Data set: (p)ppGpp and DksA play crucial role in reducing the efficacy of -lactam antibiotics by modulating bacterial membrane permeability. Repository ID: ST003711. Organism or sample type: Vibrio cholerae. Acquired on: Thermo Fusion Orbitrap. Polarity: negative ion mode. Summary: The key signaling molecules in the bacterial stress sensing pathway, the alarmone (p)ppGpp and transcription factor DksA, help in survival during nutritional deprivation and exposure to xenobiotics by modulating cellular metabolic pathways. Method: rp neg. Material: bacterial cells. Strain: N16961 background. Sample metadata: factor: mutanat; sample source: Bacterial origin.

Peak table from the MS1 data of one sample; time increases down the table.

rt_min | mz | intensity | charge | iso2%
12.02 | 456.8625 | 1.5e4 | - | -
12.02 | 311.9438 | 1.4e4 | - | -
12.02 | 92.9278 | 1.3e4 | - | -
12.02 | 571.2445 | 1.2e4 | - | -
12.02 | 144.9039 | 1.2e4 | - | -
12.02 | 800.4572 | 1.2e4 | - | -
12.02 | 412.8991 | 1.1e4 | - | -
12.02 | 183.9145 | 1.1e4 | - | -
12.02 | 192.8895 | 8.3e3 | - | -
12.02 | 256.8815 | 7.9e3 | - | -
12.02 | 181.8630 | 7.6e3 | - | -
12.02 | 205.8840 | 6.8e3 | - | -
12.02 | 136.8915 | 6.5e3 | - | -
12.02 | 386.8615 | 6.1e3 | - | -
12.02 | 390.8743 | 5.7e3 | - | -
12.02 | 296.9512 | 5.6e3 | - | -
12.02 | 532.8431 | 5.3e3 | - | -
12.05 | 266.9103 | 1.8e4 | - | -
12.05 | 504.8647 | 1.5e4 | - | -
12.05 | 302.8994 | 1.4e4 | - | -
12.05 | 566.8352 | 1.4e4 | - | -
12.05 | 592.8377 | 1.4e4 | - | -
12.05 | 110.9428 | 1.4e4 | - | -
12.05 | 384.8632 | 1.1e4 | - | -
12.05 | 394.8534 | 9.8e3 | - | -
12.05 | 286.9700 | 9.8e3 | - | -
12.05 | 324.8689 | 8.9e3 | - | -
12.05 | 419.8754 | 7.3e3 | - | -
12.05 | 270.9060 | 7.1e3 | - | -
12.05 | 244.9479 | 6.8e3 | - | -
12.05 | 541.8404 | 6.6e3 | - | -
12.05 | 609.8281 | 6.0e3 | - | -
12.05 | 702.8103 | 6.0e3 | - | -
12.05 | 322.9170 | 5.9e3 | - | -
12.08 | 463.8963 | 2.7e4 | - | -
12.08 | 243.9563 | 2.1e4 | - | -
12.08 | 644.8515 | 1.9e4 | - | -
12.08 | 317.8926 | 1.5e4 | - | -
12.08 | 593.8543 | 1.4e4 | - | -
12.08 | 453.8675 | 1.2e4 | - | -
12.08 | 452.8511 | 9.5e3 | - | -
12.08 | 258.8784 | 9.3e3 | - | -
12.08 | 387.8770 | 8.4e3 | - | -
12.08 | 722.7961 | 4.9e3 | - | -
12.11 | 157.0118 | 2.1e4 | - | -
12.11 | 385.8801 | 1.8e4 | - | -
12.11 | 334.8977 | 1.6e4 | - | -
12.11 | 545.2291 | 1.4e4 | - | -
12.11 | 344.9115 | 1.0e4 | - | -
12.11 | 326.8659 | 9.1e3 | - | -
12.11 | 560.8867 | 8.6e3 | - | -
12.11 | 328.9039 | 8.6e3 | - | -
12.11 | 284.9248 | 8.0e3 | - | -
12.11 | 635.2606 | 6.9e3 | - | -
12.11 | 248.0802 | 5.2e3 | - | -
12.11 | 363.9424 | 4.7e3 | - | -
12.11 | 409.8465 | 4.2e3 | - | -
12.14 | 531.8837 | 2.1e4 | - | -
12.14 | 185.9112 | 1.6e4 | - | -
12.14 | 572.8523 | 1.1e4 | - | -
12.14 | 392.8565 | 1.1e4 | - | -
12.14 | 352.9123 | 1.0e4 | - | -
12.14 | 114.9897 | 1.0e4 | - | -
12.14 | 547.8574 | 9.9e3 | - | -
12.14 | 404.8821 | 9.7e3 | - | -
12.14 | 614.2737 | 8.6e3 | - | -
12.14 | 336.8946 | 8.6e3 | - | -
12.14 | 406.8812 | 8.1e3 | - | -
12.14 | 521.8549 | 8.0e3 | - | -
12.14 | 661.8416 | 7.4e3 | - | -
12.14 | 216.9220 | 6.7e3 | - | -
12.14 | 728.8128 | 5.6e3 | - | -
12.14 | 506.8618 | 5.3e3 | - | -
12.14 | 542.8568 | 5.0e3 | - | -
12.17 | 121.9439 | 3.4e4 | - | -
12.17 | 294.9536 | 3.3e4 | - | -
12.17 | 530.8673 | 1.8e4 | - | -
12.17 | 411.8823 | 1.6e4 | - | -
12.17 | 170.9442 | 1.1e4 | - | -
12.17 | 712.8389 | 9.5e3 | - | -
12.17 | 520.8386 | 8.7e3 | - | -
12.17 | 239.9876 | 7.3e3 | - | -
12.17 | 196.9470 | 4.9e3 | - | -
12.17 | 364.8780 | 4.5e3 | - | -
12.20 | 394.8920 | 3.0e4 | - | -
12.20 | 582.8810 | 2.4e4 | - | -
12.20 | 462.8798 | 2.3e4 | - | -
12.20 | 264.9346 | 2.1e4 | - | -
12.20 | 402.8852 | 1.8e4 | - | -
12.20 | 174.0020 | 1.6e4 | - | -
12.20 | 598.8549 | 1.5e4 | - | -
12.20 | 650.8684 | 1.2e4 | - | -
12.20 | 479.8699 | 1.1e4 | - | -
12.20 | 391.8969 | 1.1e4 | - | -
12.20 | 660.8253 | 1.0e4 | - | -
12.20 | 666.8424 | 9.5e3 | - | -
12.20 | 650.7965 | 7.3e3 | - | -
12.20 | 325.9066 | 7.2e3 | - | -
12.20 | 257.9191 | 7.1e3 | - | -
12.20 | 393.8941 | 6.5e3 | - | -
